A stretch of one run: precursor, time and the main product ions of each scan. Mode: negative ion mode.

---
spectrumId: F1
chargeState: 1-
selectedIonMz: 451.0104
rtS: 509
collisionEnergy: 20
masses: [118.994,165.015,232.999,284.994,298.024,298.990,302.982,306.979,318.987,326.987]
heights: [100,74,70,74,75,98,88,90,86,92]

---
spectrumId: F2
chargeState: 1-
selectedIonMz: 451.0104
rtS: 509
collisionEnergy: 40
masses: [111.004,120.989,190.989,199.007,199.133,235.000,235.017,240.986,248.003,285.021]
heights: [71,100,48,81,100,54,78,55,96,47]

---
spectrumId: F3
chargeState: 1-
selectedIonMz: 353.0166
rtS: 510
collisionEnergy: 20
masses: [100.992,116.992,146.987,206.986,228.990,248.992,252.987,270.182,271.958,294.017]
heights: [10,58,98,64,58,76,100,16,54,52]

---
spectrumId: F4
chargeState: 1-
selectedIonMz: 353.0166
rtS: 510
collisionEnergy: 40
masses: [114.102,122.912,140.993,153.981,160.019,202.800,234.265,291.105,294.192,340.333]
heights: [7,8,100,8,71,12,9,9,18,11]

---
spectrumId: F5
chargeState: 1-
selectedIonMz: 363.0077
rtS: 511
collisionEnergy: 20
masses: [121.962,281.749,282.205,286.108,306.020,317.212,322.971,330.920,335.406,341.380]
heights: [68,25,38,57,24,74,100,35,29,25]

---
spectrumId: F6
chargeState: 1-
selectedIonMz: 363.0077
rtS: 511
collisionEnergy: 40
masses: [116.994,126.991,132.992,140.995,154.986,156.995,158.182,214.984,225.094,303.828]
heights: [96,17,69,57,100,61,20,41,97,14]

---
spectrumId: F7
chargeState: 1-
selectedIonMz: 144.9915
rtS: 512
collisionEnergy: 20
masses: [102.933,105.124,105.992,112.950,115.003,124.920,136.843,136.964,139.835,141.145]
heights: [45,73,65,64,73,64,46,55,100,73]

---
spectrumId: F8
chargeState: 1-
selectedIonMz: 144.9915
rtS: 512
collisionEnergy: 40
masses: [100.162,100.876,105.017,113.609,121.628,128.588,129.469,136.553,141.451,143.364]
heights: [85,92,43,100,65,96,42,43,43,46]

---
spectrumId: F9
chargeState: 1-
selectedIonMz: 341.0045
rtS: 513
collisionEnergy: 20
masses: [109.010,156.987,159.002,197.998,216.985,232.023,236.990,261.019,280.991,312.170]
heights: [63,41,42,58,100,45,99,59,63,36]

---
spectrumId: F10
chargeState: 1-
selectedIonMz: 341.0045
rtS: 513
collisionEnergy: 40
masses: [120.123,123.047,131.925,144.987,153.994,177.012,223.119,256.880,305.685,327.746]
heights: [18,15,41,53,14,100,15,14,18,20]

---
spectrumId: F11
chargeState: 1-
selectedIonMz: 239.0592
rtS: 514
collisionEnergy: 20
masses: [113.868,118.932,129.956,139.116,140.869,141.154,178.935,192.121,196.927,203.936]
heights: [11,32,100,13,20,22,19,27,15,12]

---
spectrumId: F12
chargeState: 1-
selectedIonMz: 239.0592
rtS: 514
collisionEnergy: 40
masses: [111.132,141.120,145.009,146.171,154.128,174.214,180.898,191.784,202.811,221.994]
heights: [16,28,16,14,25,20,21,25,39,100]

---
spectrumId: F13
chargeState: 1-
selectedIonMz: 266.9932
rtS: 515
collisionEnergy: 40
masses: [106.021,106.990,107.123,124.012,124.059,140.994,157.985,175.110,204.855,214.271]
heights: [6,26,19,100,6,76,16,7,7,8]

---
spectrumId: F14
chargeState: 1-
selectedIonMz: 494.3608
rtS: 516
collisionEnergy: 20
masses: [137.099,287.033,290.985,312.993,331.014,353.003,390.983,407.312,428.434,494.357]
heights: [44,52,31,80,55,69,28,39,52,100]

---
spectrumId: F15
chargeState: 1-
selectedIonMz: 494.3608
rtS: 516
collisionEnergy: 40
masses: [263.007,266.985,273.001,278.985,287.009,353.989,355.038,357.017,373.985,494.355]
heights: [100,58,45,41,51,69,61,53,56,50]

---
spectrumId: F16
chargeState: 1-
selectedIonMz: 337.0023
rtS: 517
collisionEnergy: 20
masses: [123.005,173.000,187.000,213.015,214.992,228.991,238.987,240.985,256.985,319.206]
heights: [69,31,24,28,95,63,41,100,64,67]

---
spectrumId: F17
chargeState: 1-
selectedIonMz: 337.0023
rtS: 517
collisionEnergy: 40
masses: [115.018,116.985,141.137,144.093,152.995,182.036,213.778,229.007,230.882,266.718]
heights: [34,100,14,15,67,15,25,33,22,25]

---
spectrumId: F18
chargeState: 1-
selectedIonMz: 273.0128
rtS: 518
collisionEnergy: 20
masses: [115.036,166.998,174.857,190.895,193.160,213.150,232.982,257.901,267.844,271.194]
heights: [7,57,6,9,66,100,25,9,6,11]

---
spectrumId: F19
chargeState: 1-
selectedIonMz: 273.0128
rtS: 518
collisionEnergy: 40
masses: [111.992,114.885,116.989,121.984,160.992,164.997,166.159,201.057,234.100,259.738]
heights: [6,21,22,7,6,55,6,69,7,100]

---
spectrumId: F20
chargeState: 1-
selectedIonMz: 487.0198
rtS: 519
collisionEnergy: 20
masses: [210.997,224.993,236.989,266.992,297.980,302.981,323.007,340.986,386.994,427.002]
heights: [60,74,71,69,94,65,68,100,63,94]

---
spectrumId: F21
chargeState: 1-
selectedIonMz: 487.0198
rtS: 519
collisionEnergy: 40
masses: [112.982,152.987,204.994,272.989,302.982,302.998,303.996,309.002,315.990,417.137]
heights: [67,45,67,39,100,92,87,51,80,30]

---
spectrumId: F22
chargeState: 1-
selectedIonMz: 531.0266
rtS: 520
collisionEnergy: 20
masses: [128.987,186.074,230.181,307.018,315.978,327.011,378.002,430.991,451.064,467.008]
heights: [81,82,100,67,65,65,63,76,69,90]

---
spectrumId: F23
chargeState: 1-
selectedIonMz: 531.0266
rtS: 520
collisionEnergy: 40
masses: [111.084,225.930,249.187,251.008,252.987,268.981,277.993,293.000,336.996,451.024]
heights: [88,50,100,61,53,51,80,77,90,50]

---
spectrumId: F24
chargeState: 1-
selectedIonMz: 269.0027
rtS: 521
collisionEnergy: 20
masses: [129.093,184.984,189.978,192.991,197.186,197.972,200.993,208.996,228.990,256.256]
heights: [10,40,15,70,22,9,55,22,100,9]

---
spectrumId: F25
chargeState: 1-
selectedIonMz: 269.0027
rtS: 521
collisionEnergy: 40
masses: [146.949,155.924,174.208,178.991,181.877,211.037,228.096,234.176,242.753,242.791]
heights: [29,8,19,100,20,10,9,10,9,8]

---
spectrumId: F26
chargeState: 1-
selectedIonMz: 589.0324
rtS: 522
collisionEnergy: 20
masses: [203.014,214.992,273.090,287.027,318.996,395.980,399.008,404.983,445.034,463.006]
heights: [65,69,62,71,81,70,100,61,93,71]

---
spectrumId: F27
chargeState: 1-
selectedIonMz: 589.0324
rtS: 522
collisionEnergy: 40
masses: [112.985,125.093,170.985,242.988,263.980,270.996,301.006,306.992,321.011,340.006]
heights: [65,78,76,79,100,64,78,73,70,80]

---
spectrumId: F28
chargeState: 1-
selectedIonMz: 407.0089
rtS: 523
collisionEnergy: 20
masses: [117.014,165.126,182.989,190.994,205.004,218.989,300.987,326.979,346.988,366.978]
heights: [56,66,100,55,54,29,37,54,36,32]

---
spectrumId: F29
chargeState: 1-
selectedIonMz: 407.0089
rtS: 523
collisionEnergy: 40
masses: [184.139,196.035,224.258,228.980,230.986,252.983,254.981,261.986,307.026,378.267]
heights: [12,16,11,100,43,35,81,12,13,22]

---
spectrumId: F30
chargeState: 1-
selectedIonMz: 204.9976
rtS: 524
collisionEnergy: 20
masses: [118.947,121.923,137.828,162.172,183.042,184.234,185.837,195.038,195.077,203.068]
heights: [38,68,38,38,45,100,42,80,53,34]

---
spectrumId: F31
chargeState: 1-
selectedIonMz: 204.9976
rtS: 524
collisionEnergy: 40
masses: [104.040,110.061,138.134,158.194,159.149,164.148,169.995,184.106,190.909,198.824]
heights: [67,50,84,100,74,46,54,50,53,87]

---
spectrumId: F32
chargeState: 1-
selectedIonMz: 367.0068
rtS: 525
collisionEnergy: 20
masses: [103.001,131.985,163.994,165.010,178.996,216.990,240.983,264.994,279.012,305.156]
heights: [72,89,67,58,100,38,58,60,45,41]

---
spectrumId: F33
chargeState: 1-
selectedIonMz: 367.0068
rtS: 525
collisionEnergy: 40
masses: [106.900,113.002,128.995,133.013,152.995,171.994,222.998,238.989,278.979,289.778]
heights: [28,82,64,35,100,38,50,88,47,29]

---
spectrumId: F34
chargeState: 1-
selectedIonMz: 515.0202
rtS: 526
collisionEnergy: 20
masses: [125.096,144.993,147.026,203.902,255.197,318.977,351.001,410.979,421.013,475.025]
heights: [71,98,97,87,98,63,66,100,67,68]

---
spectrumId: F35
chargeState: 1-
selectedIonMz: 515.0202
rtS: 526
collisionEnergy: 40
masses: [216.982,225.082,270.997,309.245,322.990,330.977,333.017,386.985,399.304,454.181]
heights: [43,65,74,70,37,54,98,100,55,49]

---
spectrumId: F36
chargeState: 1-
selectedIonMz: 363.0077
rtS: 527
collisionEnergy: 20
masses: [199.002,201.002,211.057,218.983,232.981,256.007,266.986,299.019,322.993,345.233]
heights: [46,45,50,62,51,100,41,79,73,91]

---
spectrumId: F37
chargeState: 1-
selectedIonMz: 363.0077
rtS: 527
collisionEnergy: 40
masses: [133.122,152.995,155.010,176.993,178.991,196.147,197.991,215.013,216.964,345.995]
heights: [34,100,24,47,40,9,36,68,16,8]

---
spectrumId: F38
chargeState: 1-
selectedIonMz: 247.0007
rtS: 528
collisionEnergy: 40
masses: [104.995,114.916,122.061,140.036,140.996,171.945,181.113,200.258,213.777,214.877]
heights: [42,5,5,6,100,5,6,22,8,7]

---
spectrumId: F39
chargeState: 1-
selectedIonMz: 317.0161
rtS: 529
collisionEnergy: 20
masses: [109.095,121.008,125.062,143.071,161.094,169.004,228.989,232.985,248.964,256.982]
heights: [24,31,37,38,59,56,17,24,28,100]

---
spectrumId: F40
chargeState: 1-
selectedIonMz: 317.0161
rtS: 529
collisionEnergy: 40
masses: [121.091,136.028,144.994,212.104,212.205,216.818,224.284,291.933,296.977,308.725]
heights: [12,12,99,14,16,50,12,54,33,100]

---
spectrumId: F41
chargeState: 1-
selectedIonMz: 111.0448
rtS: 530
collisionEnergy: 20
masses: [100.751,102.331,102.672,103.067,103.169,103.604,105.328,106.404,108.187,109.031]
heights: [47,29,100,71,25,100,29,21,21,58]

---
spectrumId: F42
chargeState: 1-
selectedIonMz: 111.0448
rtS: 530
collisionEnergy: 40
masses: [102.395,103.576,107.900,108.176]
heights: [61,100,51,80]

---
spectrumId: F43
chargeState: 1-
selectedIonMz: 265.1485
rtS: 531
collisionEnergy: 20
masses: [128.994,132.021,140.997,159.025,166.994,178.987,179.052,180.988,216.992,242.845]
heights: [10,4,26,34,15,50,5,19,100,4]

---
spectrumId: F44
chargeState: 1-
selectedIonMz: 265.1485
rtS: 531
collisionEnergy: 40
masses: [113.006,113.031,133.086,139.000,169.966,194.190,218.812,226.209,234.158,261.239]
heights: [100,12,7,38,12,19,17,9,7,10]

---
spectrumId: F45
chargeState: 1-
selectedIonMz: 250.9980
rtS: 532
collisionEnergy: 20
masses: [116.994,120.960,135.900,137.897,168.059,190.992,210.998,224.019,231.003,242.753]
heights: [51,71,7,27,69,40,100,21,8,13]

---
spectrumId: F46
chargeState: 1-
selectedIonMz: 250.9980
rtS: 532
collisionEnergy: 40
masses: [121.153,135.977,140.993,158.840,160.814,216.834,220.775,233.125,234.222,238.208]
heights: [6,10,34,11,5,10,100,8,9,6]

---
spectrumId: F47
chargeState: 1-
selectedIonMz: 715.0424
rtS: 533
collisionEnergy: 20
masses: [154.997,416.995,421.036,430.492,445.973,468.982,472.995,491.053,526.994,631.030]
heights: [97,65,76,97,90,61,62,74,100,94]

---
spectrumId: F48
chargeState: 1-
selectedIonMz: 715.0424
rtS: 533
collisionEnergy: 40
masses: [143.069,184.985,253.219,300.987,378.970,432.010,432.993,469.010,551.003,595.027]
heights: [100,80,76,66,87,64,64,74,71,77]

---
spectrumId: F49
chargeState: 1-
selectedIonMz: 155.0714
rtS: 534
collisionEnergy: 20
masses: [103.028,104.846,108.951,110.945,119.973,125.082,129.010,129.936,146.916,147.891]
heights: [41,100,32,46,43,50,32,37,32,32]

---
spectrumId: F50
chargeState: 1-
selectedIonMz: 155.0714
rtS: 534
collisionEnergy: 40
masses: [111.962,122.165,123.885,123.931,127.844,127.934,130.140,138.866,141.890]
heights: [44,56,45,28,64,39,28,33,100]

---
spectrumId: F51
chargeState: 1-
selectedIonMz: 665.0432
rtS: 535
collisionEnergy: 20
masses: [113.059,129.055,158.983,256.010,357.038,396.992,439.018,445.048,463.020,559.314]
heights: [59,91,67,54,80,100,64,65,93,54]

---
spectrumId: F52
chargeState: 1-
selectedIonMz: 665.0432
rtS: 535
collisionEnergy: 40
masses: [241.008,248.987,262.994,264.984,353.008,376.018,394.015,394.980,414.981,631.464]
heights: [40,100,43,43,44,42,40,58,67,53]

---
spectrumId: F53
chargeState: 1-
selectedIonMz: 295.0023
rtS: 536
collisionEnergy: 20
masses: [104.054,116.996,120.993,181.835,183.007,183.875,185.794,246.955,275.276,280.327]
heights: [12,28,100,12,89,12,7,9,11,8]

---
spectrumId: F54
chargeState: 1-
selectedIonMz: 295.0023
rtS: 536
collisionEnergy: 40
masses: [107.072,116.147,126.011,137.114,155.027,198.085,237.222,271.985,273.903,289.198]
heights: [59,54,58,100,96,87,54,87,75,54]

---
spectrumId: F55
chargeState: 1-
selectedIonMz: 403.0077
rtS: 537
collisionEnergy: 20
masses: [107.858,114.999,187.995,223.994,235.989,238.988,258.724,259.001,272.990,278.999]
heights: [88,49,87,54,60,24,27,28,66,100]

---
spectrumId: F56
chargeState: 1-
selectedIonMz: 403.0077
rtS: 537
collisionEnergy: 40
masses: [100.109,128.995,168.791,173.895,173.934,180.002,181.226,259.000,266.990,358.411]
heights: [8,46,7,100,8,15,7,27,11,12]

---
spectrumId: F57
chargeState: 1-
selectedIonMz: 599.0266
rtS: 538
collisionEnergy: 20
masses: [112.984,140.983,219.048,273.993,404.994,413.978,434.985,451.401,559.004,599.035]
heights: [81,77,51,55,68,52,100,55,53,50]

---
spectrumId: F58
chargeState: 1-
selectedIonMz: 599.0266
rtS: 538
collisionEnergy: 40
masses: [121.996,154.060,232.986,238.987,244.985,313.091,330.983,369.990,374.982,414.986]
heights: [55,67,45,57,50,65,50,64,100,51]

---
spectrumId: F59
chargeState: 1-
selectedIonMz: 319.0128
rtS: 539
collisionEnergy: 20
masses: [187.001,188.998,190.003,218.984,228.981,232.220,236.978,258.996,289.866,299.009]
heights: [38,100,20,14,35,12,57,65,9,21]

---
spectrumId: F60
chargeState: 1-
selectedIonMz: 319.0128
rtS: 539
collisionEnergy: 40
masses: [116.995,154.080,154.993,165.000,166.990,172.042,191.140,195.015,195.043,263.057]
heights: [58,8,100,43,37,77,8,57,8,9]

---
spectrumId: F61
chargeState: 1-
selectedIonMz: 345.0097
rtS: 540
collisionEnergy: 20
masses: [107.073,149.002,174.030,191.118,198.973,208.998,219.035,240.983,284.990,304.988]
heights: [33,50,89,100,69,56,49,42,65,85]

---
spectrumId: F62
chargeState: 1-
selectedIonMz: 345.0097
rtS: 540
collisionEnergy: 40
masses: [111.006,140.993,153.093,164.997,187.001,193.009,195.918,206.985,228.984,233.001]
heights: [100,18,75,29,80,96,20,38,27,27]

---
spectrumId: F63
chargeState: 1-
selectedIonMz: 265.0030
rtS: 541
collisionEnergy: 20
masses: [138.825,153.133,180.987,196.984,204.990,206.991,216.972,217.003,232.936,257.811]
heights: [7,15,56,92,98,11,100,10,8,11]

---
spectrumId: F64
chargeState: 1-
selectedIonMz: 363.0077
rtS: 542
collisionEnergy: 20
masses: [106.010,108.991,178.991,191.027,215.035,218.992,272.988,273.985,294.986,302.980]
heights: [81,100,44,58,55,46,48,48,73,63]

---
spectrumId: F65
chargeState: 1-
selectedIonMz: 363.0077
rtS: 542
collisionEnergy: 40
masses: [141.173,161.094,169.019,176.997,187.057,192.991,228.990,303.241,305.327,311.205]
heights: [12,7,48,90,7,100,82,7,8,18]

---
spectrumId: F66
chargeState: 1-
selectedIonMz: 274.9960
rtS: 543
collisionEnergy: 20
masses: [103.852,111.081,139.902,156.929,178.991,186.786,206.985,254.112,266.985,273.224]
heights: [25,23,14,26,15,17,100,16,21,35]

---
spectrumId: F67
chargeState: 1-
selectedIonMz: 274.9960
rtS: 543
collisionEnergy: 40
masses: [116.995,128.996,142.866,154.184,167.965,179.000,204.087,216.849,219.174,238.810]
heights: [24,30,100,7,9,18,45,13,13,16]

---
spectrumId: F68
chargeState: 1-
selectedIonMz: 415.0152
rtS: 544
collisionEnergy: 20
masses: [198.999,211.204,223.000,230.985,250.994,279.007,289.006,334.974,336.020,355.042]
heights: [100,59,45,50,65,46,95,41,73,46]

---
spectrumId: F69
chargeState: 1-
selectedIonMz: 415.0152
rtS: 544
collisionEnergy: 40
masses: [102.998,140.012,152.993,173.001,175.000,186.031,190.780,190.994,228.986,238.988]
heights: [81,67,52,68,94,95,74,100,83,46]

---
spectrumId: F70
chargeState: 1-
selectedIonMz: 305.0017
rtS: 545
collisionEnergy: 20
masses: [111.856,176.996,196.999,199.044,216.991,244.981,248.978,264.974,273.811,302.684]
heights: [21,32,72,31,44,65,100,42,17,17]

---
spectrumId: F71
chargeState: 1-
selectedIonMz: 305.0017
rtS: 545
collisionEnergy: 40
masses: [116.094,132.987,142.939,160.998,161.181,228.810,231.167,241.233,263.870,301.355]
heights: [5,34,7,100,6,6,8,8,13,11]

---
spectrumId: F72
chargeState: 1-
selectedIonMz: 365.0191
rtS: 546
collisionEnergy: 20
masses: [193.009,207.013,216.987,217.009,220.981,257.003,277.011,304.984,327.134,344.975]
heights: [35,45,100,77,51,36,39,77,73,34]

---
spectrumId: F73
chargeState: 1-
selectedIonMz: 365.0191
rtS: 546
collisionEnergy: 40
masses: [108.989,116.995,121.010,128.996,132.009,141.945,190.991,220.000,264.984,265.029]
heights: [49,100,42,71,52,53,52,42,55,62]

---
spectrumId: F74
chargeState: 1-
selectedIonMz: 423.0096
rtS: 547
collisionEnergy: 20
masses: [136.984,205.010,228.990,240.987,258.019,264.991,278.986,310.081,364.997,402.983]
heights: [37,77,45,55,72,38,100,73,44,66]

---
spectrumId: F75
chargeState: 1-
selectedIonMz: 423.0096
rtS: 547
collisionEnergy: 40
masses: [170.989,183.004,217.136,219.017,246.998,253.060,258.997,278.986,296.720,361.333]
heights: [30,18,97,100,34,21,70,100,25,30]

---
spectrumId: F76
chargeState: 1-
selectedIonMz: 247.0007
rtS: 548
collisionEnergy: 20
masses: [131.000,140.998,156.993,157.099,182.924,189.193,194.194,198.997,204.253,233.049]
heights: [8,49,87,8,11,10,8,100,16,44]

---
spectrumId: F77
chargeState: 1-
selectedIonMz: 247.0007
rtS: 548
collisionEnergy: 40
masses: [128.995,132.909,139.149,141.104,156.988,174.122,175.869,196.079,213.123,237.040]
heights: [59,17,16,100,71,17,23,26,15,18]

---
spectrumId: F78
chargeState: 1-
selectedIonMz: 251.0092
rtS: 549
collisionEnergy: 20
masses: [140.992,153.000,168.146,189.921,191.011,203.137,210.992,212.191,233.297,236.017]
heights: [63,32,9,8,26,10,100,12,7,7]

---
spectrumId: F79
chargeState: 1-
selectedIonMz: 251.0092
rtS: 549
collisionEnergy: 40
masses: [116.992,124.998,132.985,140.993,142.995,152.828,157.923,165.085,179.787,209.999]
heights: [100,8,28,35,66,45,8,9,10,35]

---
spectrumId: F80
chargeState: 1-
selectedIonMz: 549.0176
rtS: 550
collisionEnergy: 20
masses: [113.058,115.037,127.037,196.984,212.986,240.992,340.986,384.987,464.090,486.999]
heights: [100,93,91,70,78,73,71,99,61,76]

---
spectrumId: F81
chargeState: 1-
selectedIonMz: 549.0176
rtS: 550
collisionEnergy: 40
masses: [154.987,191.029,314.985,319.039,329.026,360.968,361.984,390.970,400.995,428.995]
heights: [84,84,92,84,71,91,74,69,74,100]

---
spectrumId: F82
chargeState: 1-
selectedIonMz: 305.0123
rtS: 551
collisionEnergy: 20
masses: [113.000,140.989,178.992,200.998,202.994,216.990,220.980,236.998,244.985,245.006]
heights: [90,45,62,81,100,65,44,52,61,51]

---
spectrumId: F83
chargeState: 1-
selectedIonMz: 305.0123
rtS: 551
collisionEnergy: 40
masses: [110.916,111.992,112.014,121.076,161.944,165.993,178.989,179.015,244.838,289.251]
heights: [4,61,7,9,5,4,100,12,5,6]

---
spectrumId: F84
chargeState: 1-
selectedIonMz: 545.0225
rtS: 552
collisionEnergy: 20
masses: [144.988,155.023,241.104,278.985,356.979,361.004,380.979,382.973,456.128,500.793]
heights: [34,60,34,46,38,100,40,42,36,39]

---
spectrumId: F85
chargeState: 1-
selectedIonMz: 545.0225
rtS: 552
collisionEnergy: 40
masses: [264.989,268.999,296.992,297.030,302.985,328.989,330.990,336.983,349.003,388.967]
heights: [69,90,84,72,67,86,100,87,73,74]

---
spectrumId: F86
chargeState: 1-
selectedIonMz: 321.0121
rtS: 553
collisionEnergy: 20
masses: [108.989,128.995,182.990,190.991,195.068,218.036,233.005,245.019,260.999,274.976]
heights: [100,81,92,43,80,80,62,58,95,90]

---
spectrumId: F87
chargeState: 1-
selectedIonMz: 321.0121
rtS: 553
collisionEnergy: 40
masses: [109.004,120.989,140.964,140.987,141.059,141.084,149.000,230.755,309.095,317.208]
heights: [100,45,62,41,19,38,54,9,14,10]

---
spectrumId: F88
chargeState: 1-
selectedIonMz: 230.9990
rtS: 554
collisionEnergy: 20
masses: [111.079,111.112,129.073,147.046,170.843,181.007,185.832,190.990,201.051,215.760]
heights: [100,7,8,8,7,26,7,91,8,7]

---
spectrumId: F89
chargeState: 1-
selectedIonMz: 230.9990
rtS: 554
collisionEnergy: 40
masses: [104.993,105.028,116.992,140.996,143.011,143.048,143.864,154.996,191.221,203.089]
heights: [86,4,42,64,100,7,5,49,5,6]

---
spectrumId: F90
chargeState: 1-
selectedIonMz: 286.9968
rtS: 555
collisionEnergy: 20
masses: [126.871,144.001,195.894,225.212,253.256,266.990,267.036,268.812,273.817,280.159]
heights: [93,6,5,17,5,100,10,7,5,18]

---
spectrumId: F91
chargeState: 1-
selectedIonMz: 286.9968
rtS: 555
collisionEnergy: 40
masses: [122.846,140.997,166.953,167.799,189.128,204.219,270.016,271.089,278.868,282.316]
heights: [23,43,52,28,100,15,14,67,18,14]

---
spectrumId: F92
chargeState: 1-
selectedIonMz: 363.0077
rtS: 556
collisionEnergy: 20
masses: [162.998,194.990,199.016,239.022,263.012,266.044,266.984,294.975,303.004,322.990]
heights: [56,50,41,92,46,78,50,35,100,64]

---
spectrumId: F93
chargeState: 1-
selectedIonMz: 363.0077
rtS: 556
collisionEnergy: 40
masses: [108.133,111.119,184.985,190.994,229.990,232.995,266.986,272.157,309.136,309.252]
heights: [15,39,71,73,100,93,59,11,14,38]

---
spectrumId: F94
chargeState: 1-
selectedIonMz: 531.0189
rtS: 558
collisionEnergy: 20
masses: [125.003,127.005,193.117,271.000,316.981,318.974,325.033,338.961,393.372,407.009]
heights: [100,54,92,93,98,58,95,74,71,55]

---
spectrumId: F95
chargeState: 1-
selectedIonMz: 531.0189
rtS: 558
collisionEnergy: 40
masses: [241.001,244.983,252.989,280.010,292.982,314.982,358.980,361.979,386.263,407.218]
heights: [91,94,77,80,74,60,65,67,100,97]

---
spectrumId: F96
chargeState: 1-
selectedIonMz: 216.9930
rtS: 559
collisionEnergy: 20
masses: [103.000,105.960,116.886,129.892,134.042,135.888,142.068,173.225,188.033,209.187]
heights: [100,17,15,15,14,21,25,17,15,18]

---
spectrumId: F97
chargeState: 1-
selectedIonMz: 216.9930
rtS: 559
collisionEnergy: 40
masses: [107.000,120.053,140.976,141.949,152.948,154.111,155.911,202.975,205.079,206.121]
heights: [49,44,43,91,43,43,39,100,39,46]

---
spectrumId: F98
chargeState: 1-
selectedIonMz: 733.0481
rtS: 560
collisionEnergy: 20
masses: [107.009,109.028,144.030,214.120,284.985,295.231,346.989,478.020,531.034,733.056]
heights: [77,76,84,83,79,94,88,100,74,79]

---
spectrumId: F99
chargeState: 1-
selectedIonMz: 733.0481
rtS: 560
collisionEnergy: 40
masses: [256.240,284.997,344.978,409.995,414.981,421.006,433.001,488.979,553.039,669.036]
heights: [78,100,75,81,81,66,97,73,67,96]

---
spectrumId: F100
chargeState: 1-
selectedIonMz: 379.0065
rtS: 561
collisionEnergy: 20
masses: [133.010,152.995,164.992,222.998,230.989,238.987,270.994,294.205,335.329,358.973]
heights: [43,87,100,59,51,61,62,42,82,77]

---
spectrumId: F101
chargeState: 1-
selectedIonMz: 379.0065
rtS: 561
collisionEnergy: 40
masses: [128.995,133.010,147.004,176.997,207.044,222.999,234.984,252.983,290.985,368.406]
heights: [100,19,28,56,41,42,43,42,67,98]

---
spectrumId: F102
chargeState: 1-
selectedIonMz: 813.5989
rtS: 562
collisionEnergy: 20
masses: [241.218,281.247,311.008,381.328,491.273,494.056,610.099,753.577,754.577,774.017]
heights: [21,25,15,20,18,27,15,100,31,15]

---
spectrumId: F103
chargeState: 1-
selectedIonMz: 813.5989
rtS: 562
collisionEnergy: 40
masses: [166.983,197.001,241.219,279.027,304.283,410.985,411.004,492.981,523.002,573.995]
heights: [39,51,100,60,43,40,46,44,47,41]

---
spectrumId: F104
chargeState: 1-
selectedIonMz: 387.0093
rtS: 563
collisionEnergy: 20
masses: [169.014,182.981,222.999,229.004,243.002,254.984,262.989,282.983,289.775,326.988]
heights: [47,54,72,57,69,87,100,68,88,84]

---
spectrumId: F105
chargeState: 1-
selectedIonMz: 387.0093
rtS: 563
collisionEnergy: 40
masses: [152.996,164.994,182.985,194.987,217.143,220.976,234.994,261.100,280.988,286.973]
heights: [28,66,40,100,35,43,61,43,48,69]

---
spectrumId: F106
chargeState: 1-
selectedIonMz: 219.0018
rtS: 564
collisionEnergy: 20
masses: [104.997,106.053,123.889,126.953,132.993,145.948,165.993,168.150,209.967,212.920]
heights: [73,8,9,9,100,20,19,8,7,8]

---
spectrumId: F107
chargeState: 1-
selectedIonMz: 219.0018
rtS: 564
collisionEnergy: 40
masses: [110.947,117.987,119.878,121.988,158.116,159.834,174.076,187.204,213.829,215.969]
heights: [100,57,76,49,58,49,93,66,66,49]

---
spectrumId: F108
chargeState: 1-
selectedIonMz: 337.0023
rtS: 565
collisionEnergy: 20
masses: [116.991,128.991,163.001,196.985,229.011,229.029,252.987,266.986,276.996,296.989]
heights: [37,27,64,100,46,27,60,75,44,16]

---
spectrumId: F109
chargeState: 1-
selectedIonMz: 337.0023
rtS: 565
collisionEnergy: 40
masses: [131.897,152.995,153.873,184.958,188.994,204.990,218.984,228.990,249.010,326.951]
heights: [13,60,15,100,81,46,43,43,55,14]

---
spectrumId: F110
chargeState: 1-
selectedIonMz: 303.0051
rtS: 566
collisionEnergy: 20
masses: [151.019,154.889,178.994,191.010,194.842,209.811,242.988,263.014,282.979,287.315]
heights: [36,7,13,65,14,9,71,9,100,14]

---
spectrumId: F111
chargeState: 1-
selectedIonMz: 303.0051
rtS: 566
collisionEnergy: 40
masses: [104.996,118.898,118.992,128.995,137.122,158.904,195.884,199.973,224.868,259.125]
heights: [77,32,70,100,11,19,13,16,13,14]

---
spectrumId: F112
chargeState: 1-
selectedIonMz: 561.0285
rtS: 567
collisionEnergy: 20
masses: [278.000,334.999,356.988,373.025,376.999,382.975,435.001,471.993,473.219,522.982]
heights: [96,87,100,74,70,71,99,91,63,68]

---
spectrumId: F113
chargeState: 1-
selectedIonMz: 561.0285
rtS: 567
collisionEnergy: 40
masses: [143.072,220.998,221.156,268.997,288.984,289.004,297.016,308.990,326.982,328.017]
heights: [98,56,84,51,78,100,59,50,94,50]

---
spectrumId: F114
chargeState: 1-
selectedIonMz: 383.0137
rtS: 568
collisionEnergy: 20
masses: [218.984,238.993,268.129,278.987,294.977,299.233,316.984,320.991,325.272,365.302]
heights: [29,100,12,67,39,26,42,69,23,60]

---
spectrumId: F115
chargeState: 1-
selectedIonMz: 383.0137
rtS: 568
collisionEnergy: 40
masses: [117.013,132.986,166.000,170.989,196.046,204.995,210.996,223.000,252.989,260.990]
heights: [87,100,81,50,71,54,80,71,24,33]

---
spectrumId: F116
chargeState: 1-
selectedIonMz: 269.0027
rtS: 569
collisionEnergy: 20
masses: [105.910,108.989,111.008,135.008,154.985,155.987,170.807,178.990,228.990,229.022]
heights: [46,50,89,48,37,72,10,100,85,27]

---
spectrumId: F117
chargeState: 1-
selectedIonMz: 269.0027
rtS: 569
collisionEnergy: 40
masses: [120.961,132.937,149.816,152.995,158.002,161.208,165.212,194.921,227.980,257.867]
heights: [95,21,29,100,29,37,35,20,41,33]

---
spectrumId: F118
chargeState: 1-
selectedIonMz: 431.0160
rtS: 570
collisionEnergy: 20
masses: [108.988,114.061,118.991,127.040,155.073,228.989,308.998,360.990,362.990,391.039]
heights: [46,53,100,56,46,45,52,68,40,39]

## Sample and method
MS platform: Agilent 6560 Ion Mobility
Preparation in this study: Cell lysis, methanol protein precipitation, MTBE liquid-liquid extraction with SPLASH LIPIDOMIX; hydrophobic phase analysed by reversed-phase LC-MS (Hypersil GOLD aQ) on Agilent 6560 ion mobility, negative mode.
Method: negative mode, DDA, reversed phase lipidomics
Run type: pooled QC
Run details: material: Kidney; chromatography: Reversed phase; Thermo Hypersil GOLD aQ (100 x 2.1mm,1.9um)
Project: Hypertonic stress promotes intracellular lipid accumulation via glutamine anaplerosis
